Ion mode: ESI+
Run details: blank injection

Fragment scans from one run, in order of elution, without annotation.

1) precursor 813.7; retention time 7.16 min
86.1 / 11; 125.0 / 67; 184.1 / 999; 185.1 / 58; 186.1 / 11; 479.3 / 11; 811.7 / 76; 813.7 / 449

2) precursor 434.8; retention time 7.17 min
79.1 / 23; 86.1 / 38; 125.0 / 21; 184.1 / 294; 185.1 / 31; 188.9 / 25; 196.9 / 34; 238.0 / 174; 247.2 / 21; 256.0 / 258; 257.0 / 21; 260.1 / 25; 262.3 / 66; 264.3 / 210; 265.3 / 40; 274.0 / 41; 293.2 / 25; 302.2 / 20; 355.2 / 33; 359.2 / 22; 361.2 / 20; 413.3 / 28; 423.3 / 23; 423.8 / 29; 424.3 / 321; 424.7 / 21; 424.8 / 112; 425.3 / 884; 425.5 / 22; 425.8 / 481; 426.3 / 20; 426.3 / 168; 426.8 / 32; 430.3 / 24; 433.3 / 315; 434.8 / 999

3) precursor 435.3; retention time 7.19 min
79.1 / 43; 83.1 / 26; 86.1 / 33; 97.1 / 24; 125.0 / 37; 152.9 / 28; 170.9 / 34; 184.1 / 227; 185.1 / 37; 194.0 / 28; 196.9 / 134; 214.9 / 53; 238.0 / 141; 254.0 / 40; 256.0 / 347; 262.2 / 27; 264.3 / 248; 265.1 / 38; 265.3 / 77; 274.0 / 38; 293.2 / 30; 339.3 / 39; 393.8 / 28; 424.3 / 272; 424.8 / 152; 425.3 / 999; 425.5 / 34; 425.8 / 574; 426.0 / 28; 426.3 / 122; 426.8 / 36; 430.3 / 32; 432.8 / 34; 433.3 / 192; 433.8 / 229; 435.3 / 560

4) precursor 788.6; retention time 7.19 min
86.1 / 22; 125.0 / 14; 126.0 / 11; 157.0 / 11; 183.0 / 13; 184.1 / 999; 185.1 / 35; 186.1 / 12; 265.0 / 10; 408.1 / 10; 435.3 / 11; 460.4 / 10; 523.1 / 12; 539.0 / 14; 540.0 / 15; 690.8 / 10; 727.9 / 13; 729.9 / 30; 745.0 / 11; 763.2 / 11; 763.7 / 11; 785.7 / 103; 786.6 / 11; 786.7 / 22; 786.7 / 21; 788.6 / 236; 788.7 / 80

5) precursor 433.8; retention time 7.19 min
79.1 / 44; 85.1 / 69; 86.1 / 70; 120.1 / 52; 125.0 / 50; 135.1 / 81; 170.9 / 57; 178.5 / 45; 178.9 / 56; 184.1 / 545; 194.0 / 70; 196.9 / 157; 238.0 / 193; 240.0 / 102; 250.9 / 45; 254.0 / 57; 256.0 / 612; 262.3 / 117; 264.3 / 563; 265.3 / 86; 274.0 / 66; 293.2 / 78; 329.2 / 49; 386.2 / 46; 423.3 / 89; 424.3 / 169; 424.8 / 283; 425.3 / 999; 425.7 / 49; 425.7 / 53; 425.8 / 583; 426.3 / 238; 427.4 / 45; 429.1 / 56; 432.3 / 46; 433.8 / 149

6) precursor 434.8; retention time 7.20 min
81.1 / 38; 93.1 / 22; 125.0 / 35; 135.1 / 22; 178.9 / 32; 184.1 / 204; 188.9 / 26; 209.1 / 24; 214.9 / 64; 224.0 / 22; 238.0 / 95; 239.0 / 25; 251.1 / 29; 256.0 / 223; 260.1 / 28; 262.2 / 30; 264.2 / 28; 264.3 / 149; 272.0 / 22; 302.2 / 32; 363.2 / 23; 414.3 / 32; 423.3 / 43; 424.3 / 302; 424.8 / 154; 425.3 / 999; 425.5 / 23; 425.8 / 420; 426.0 / 29; 426.1 / 24; 426.3 / 190; 426.8 / 39; 427.3 / 28; 433.3 / 257; 434.8 / 961; 434.9 / 24

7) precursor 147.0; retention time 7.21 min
96.0 / 132; 116.9 / 41; 118.0 / 69; 121.9 / 61; 124.0 / 999; 133.0 / 84; 134.0 / 455; 147.0 / 76; 147.0 / 425; 147.0 / 89

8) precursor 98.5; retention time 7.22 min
78.0 / 107; 86.0 / 171; 87.0 / 999; 88.0 / 351; 88.9 / 48; 90.9 / 118; 96.0 / 564; 97.0 / 196; 98.5 / 471

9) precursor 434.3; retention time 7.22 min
86.1 / 48; 104.1 / 44; 163.5 / 21; 170.9 / 16; 178.9 / 25; 184.1 / 206; 196.9 / 66; 206.9 / 26; 208.2 / 15; 211.1 / 22; 212.0 / 17; 214.9 / 45; 238.0 / 98; 239.0 / 15; 256.0 / 273; 257.0 / 19; 262.3 / 25; 264.3 / 177; 265.3 / 24; 274.0 / 42; 293.2 / 24; 302.2 / 22; 307.2 / 17; 355.2 / 19; 363.2 / 25; 423.3 / 22; 424.3 / 139; 424.8 / 71; 425.3 / 526; 425.6 / 18; 425.8 / 192; 426.0 / 16; 426.3 / 52; 426.8 / 37; 432.8 / 16; 434.3 / 999

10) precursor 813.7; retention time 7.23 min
86.1 / 18; 125.0 / 40; 184.1 / 999; 185.1 / 52; 186.1 / 12; 811.7 / 59; 813.7 / 452

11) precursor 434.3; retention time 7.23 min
93.1 / 41; 184.1 / 313; 188.9 / 67; 196.9 / 65; 209.1 / 25; 214.9 / 50; 229.1 / 23; 236.0 / 25; 238.0 / 161; 239.0 / 46; 240.0 / 38; 240.0 / 33; 254.0 / 35; 256.0 / 337; 257.0 / 28; 257.0 / 32; 260.0 / 28; 262.2 / 46; 264.3 / 378; 265.3 / 48; 274.0 / 75; 293.0 / 24; 293.2 / 38; 293.5 / 24; 340.2 / 36; 361.2 / 37; 365.2 / 30; 423.0 / 28; 424.3 / 135; 424.8 / 109; 425.3 / 794; 425.8 / 303; 426.0 / 26; 426.3 / 105; 427.3 / 41; 434.3 / 999

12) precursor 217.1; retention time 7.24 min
133.9 / 260; 135.9 / 55; 150.0 / 36; 151.9 / 34; 151.9 / 101; 161.0 / 59; 171.9 / 46; 176.0 / 68; 193.0 / 44; 200.1 / 34; 217.1 / 999

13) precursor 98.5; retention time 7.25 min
74.9 / 31; 78.0 / 325; 83.0 / 39; 86.0 / 39; 87.0 / 999; 88.0 / 94; 89.5 / 161; 91.0 / 70; 96.0 / 354; 96.5 / 108; 96.9 / 42; 97.0 / 39; 98.5 / 749

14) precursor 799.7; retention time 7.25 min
125.0 / 51; 126.0 / 43; 184.1 / 999; 185.1 / 54; 222.1 / 66; 258.0 / 47; 272.9 / 56; 276.0 / 49; 276.8 / 51; 289.8 / 51; 388.0 / 45; 409.8 / 74; 416.0 / 45; 421.9 / 43; 422.8 / 64; 424.7 / 47; 425.3 / 56; 439.2 / 52; 470.8 / 49; 478.0 / 47; 483.3 / 51; 540.0 / 62; 542.2 / 43; 570.5 / 74; 580.1 / 47; 602.0 / 76; 609.2 / 43; 655.6 / 72; 665.4 / 58; 687.3 / 52; 694.1 / 43; 731.9 / 84; 732.9 / 52; 762.4 / 49; 779.6 / 54; 799.7 / 282

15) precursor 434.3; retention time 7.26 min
79.1 / 14; 86.1 / 14; 107.1 / 26; 173.0 / 13; 181.0 / 11; 184.1 / 84; 185.1 / 20; 196.9 / 30; 212.0 / 12; 214.9 / 20; 230.0 / 14; 238.0 / 64; 240.0 / 12; 254.0 / 24; 256.0 / 146; 262.3 / 13; 264.3 / 86; 265.3 / 33; 274.0 / 19; 356.2 / 11; 365.2 / 19; 405.3 / 15; 412.3 / 12; 413.3 / 12; 414.3 / 14; 414.8 / 13; 423.3 / 21; 424.3 / 124; 424.8 / 76; 425.3 / 482; 425.5 / 12; 425.8 / 213; 426.3 / 94; 426.8 / 27; 427.3 / 15; 434.3 / 999

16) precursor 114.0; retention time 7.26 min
81.9 / 8; 83.5 / 16; 89.9 / 8; 90.0 / 13; 90.9 / 632; 91.9 / 12; 95.1 / 15; 100.9 / 11; 100.9 / 254; 101.9 / 10; 103.0 / 11; 108.0 / 17; 109.0 / 60; 110.5 / 11; 113.9 / 13; 114.0 / 999; 114.1 / 9

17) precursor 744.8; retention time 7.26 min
87.1 / 55; 95.1 / 53; 184.0 / 87; 184.1 / 119; 204.0 / 51; 233.0 / 51; 255.0 / 55; 256.0 / 57; 256.0 / 108; 260.1 / 53; 263.3 / 93; 265.3 / 91; 270.0 / 57; 297.1 / 59; 338.4 / 59; 421.8 / 68; 425.3 / 324; 425.8 / 70; 426.3 / 97; 432.8 / 68; 433.3 / 121; 433.8 / 64; 434.3 / 999; 434.7 / 51; 434.8 / 187; 435.3 / 174; 435.8 / 155; 436.8 / 64; 440.2 / 51; 499.3 / 57; 538.6 / 55; 568.7 / 55; 597.8 / 66; 622.0 / 197; 623.0 / 53; 664.0 / 57

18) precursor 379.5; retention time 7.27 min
74.9 / 135; 85.1 / 60; 114.0 / 108; 115.0 / 75; 116.0 / 999; 134.0 / 221; 145.0 / 60; 150.0 / 66; 183.0 / 75; 211.1 / 57; 223.1 / 75; 229.0 / 86; 237.2 / 62; 270.9 / 57; 271.5 / 60; 294.9 / 69; 326.0 / 172; 326.5 / 57; 333.2 / 64; 335.0 / 60; 336.0 / 66; 337.0 / 122; 338.0 / 86; 338.5 / 71; 344.6 / 60; 347.0 / 343; 348.0 / 110; 348.5 / 75; 349.0 / 75; 352.1 / 80; 357.0 / 265; 358.0 / 73; 358.5 / 122; 367.0 / 206; 369.0 / 82; 377.0 / 86

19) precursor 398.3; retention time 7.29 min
74.9 / 52; 114.0 / 51; 116.0 / 999; 118.0 / 50; 132.0 / 123; 134.0 / 566; 184.1 / 161; 229.9 / 59; 247.9 / 109; 254.9 / 60; 269.9 / 66; 296.0 / 79; 316.0 / 93; 326.0 / 79; 336.0 / 136; 336.5 / 54; 337.0 / 138; 337.5 / 61; 346.0 / 59; 347.0 / 403; 356.0 / 50; 357.0 / 768; 357.5 / 73; 358.0 / 242; 366.0 / 73; 367.0 / 784; 367.5 / 126; 368.0 / 164; 368.5 / 92; 369.0 / 56; 376.5 / 68; 377.0 / 756; 377.5 / 152; 378.0 / 256; 388.5 / 80; 398.3 / 62

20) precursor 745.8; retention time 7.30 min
165.0 / 91; 184.1 / 461; 214.9 / 76; 238.0 / 132; 243.9 / 71; 256.0 / 253; 257.0 / 71; 264.3 / 223; 323.0 / 76; 349.2 / 73; 374.4 / 85; 396.5 / 79; 425.3 / 405; 425.8 / 229; 432.8 / 85; 433.3 / 238; 433.8 / 73; 434.3 / 999; 434.8 / 723; 435.3 / 264; 436.3 / 123; 436.8 / 79; 440.3 / 73; 470.2 / 82; 481.2 / 91; 540.0 / 88; 558.0 / 73; 564.0 / 91; 603.7 / 91; 605.5 / 112; 606.6 / 103; 622.0 / 103; 671.6 / 76; 674.7 / 91; 701.8 / 94; 713.6 / 76

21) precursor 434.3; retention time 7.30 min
86.1 / 21; 115.0 / 10; 125.0 / 12; 166.1 / 18; 184.1 / 139; 185.1 / 14; 196.9 / 41; 197.9 / 17; 214.9 / 16; 223.6 / 10; 238.0 / 93; 240.0 / 26; 251.1 / 14; 254.0 / 16; 256.0 / 174; 257.0 / 18; 263.3 / 20; 264.3 / 59; 265.3 / 21; 274.0 / 14; 302.7 / 13; 359.2 / 11; 363.2 / 14; 365.2 / 17; 370.2 / 12; 414.3 / 28; 423.3 / 20; 423.8 / 14; 424.3 / 76; 424.8 / 46; 425.3 / 530; 425.6 / 10; 425.8 / 287; 426.3 / 60; 426.8 / 30; 434.3 / 999

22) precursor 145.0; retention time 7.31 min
103.9 / 28; 104.0 / 49; 121.5 / 30; 122.0 / 999; 123.0 / 20; 124.0 / 33; 125.0 / 33; 128.5 / 23; 129.0 / 26; 132.0 / 410; 133.0 / 20; 134.0 / 34; 145.0 / 17; 145.0 / 376

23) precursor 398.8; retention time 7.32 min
114.0 / 141; 116.0 / 879; 132.0 / 85; 134.0 / 481; 160.0 / 68; 184.1 / 187; 227.9 / 65; 229.9 / 147; 243.9 / 111; 245.9 / 67; 246.9 / 81; 247.9 / 133; 274.9 / 78; 317.0 / 88; 326.0 / 78; 331.9 / 71; 336.0 / 76; 347.0 / 420; 357.0 / 507; 357.5 / 69; 358.0 / 199; 359.0 / 73; 366.0 / 93; 367.0 / 805; 367.3 / 64; 367.5 / 73; 368.0 / 198; 368.5 / 95; 374.0 / 64; 376.0 / 156; 377.0 / 999; 377.5 / 284; 378.0 / 533; 378.5 / 111; 394.0 / 64; 396.0 / 83

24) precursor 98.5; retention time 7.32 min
78.0 / 82; 83.0 / 69; 87.0 / 999; 87.5 / 69; 88.0 / 168; 88.5 / 60; 90.0 / 52; 91.0 / 45; 96.0 / 467; 97.0 / 127; 98.5 / 342

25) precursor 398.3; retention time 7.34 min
114.0 / 45; 116.0 / 573; 117.0 / 51; 118.0 / 51; 134.0 / 639; 152.0 / 49; 184.1 / 239; 229.9 / 93; 243.9 / 64; 246.9 / 68; 247.9 / 73; 254.9 / 50; 264.3 / 140; 265.9 / 43; 317.0 / 124; 326.0 / 60; 336.0 / 80; 337.5 / 51; 340.0 / 46; 346.0 / 79; 347.0 / 263; 347.5 / 57; 354.0 / 73; 357.0 / 654; 357.5 / 75; 358.0 / 204; 366.0 / 79; 367.0 / 999; 367.5 / 131; 368.0 / 138; 368.5 / 110; 374.0 / 82; 377.0 / 918; 377.5 / 58; 378.0 / 222; 378.5 / 51

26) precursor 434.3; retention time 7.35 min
85.1 / 12; 86.1 / 14; 91.1 / 14; 125.0 / 22; 180.9 / 13; 184.1 / 118; 206.9 / 11; 208.2 / 13; 214.9 / 22; 230.0 / 13; 236.0 / 14; 238.0 / 105; 254.0 / 13; 256.0 / 146; 257.0 / 24; 259.6 / 13; 262.3 / 39; 264.3 / 153; 265.3 / 19; 274.0 / 27; 293.7 / 12; 302.2 / 12; 388.4 / 11; 414.3 / 30; 423.3 / 15; 424.3 / 165; 424.8 / 88; 425.2 / 13; 425.3 / 481; 425.5 / 15; 425.6 / 13; 425.8 / 292; 426.3 / 83; 426.8 / 37; 434.3 / 999; 434.6 / 11

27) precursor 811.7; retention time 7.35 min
86.1 / 14; 125.0 / 36; 184.1 / 999; 185.1 / 41; 186.1 / 14; 811.7 / 50

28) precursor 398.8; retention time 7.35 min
74.9 / 106; 114.0 / 78; 116.0 / 765; 118.0 / 51; 132.0 / 108; 134.0 / 282; 152.0 / 55; 178.0 / 54; 184.1 / 90; 185.9 / 62; 229.9 / 71; 243.9 / 69; 254.9 / 72; 264.3 / 189; 269.9 / 54; 289.9 / 92; 296.0 / 92; 336.0 / 122; 337.0 / 59; 347.0 / 118; 348.0 / 98; 356.0 / 70; 357.0 / 399; 357.5 / 149; 358.0 / 140; 358.5 / 68; 366.0 / 87; 367.0 / 999; 367.5 / 116; 368.0 / 249; 377.0 / 843; 377.5 / 88; 378.0 / 155; 378.5 / 80; 387.0 / 57; 394.0 / 67

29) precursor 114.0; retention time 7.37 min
90.0 / 11; 90.9 / 449; 91.9 / 10; 100.9 / 224; 101.9 / 7; 102.0 / 14; 103.9 / 12; 108.0 / 7; 109.0 / 65; 114.0 / 999; 114.1 / 19

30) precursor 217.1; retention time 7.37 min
133.9 / 59; 133.9 / 275; 134.1 / 42; 148.0 / 57; 151.9 / 322; 153.9 / 67; 175.0 / 382; 177.0 / 42; 188.1 / 69; 194.9 / 67; 195.0 / 62; 217.1 / 999
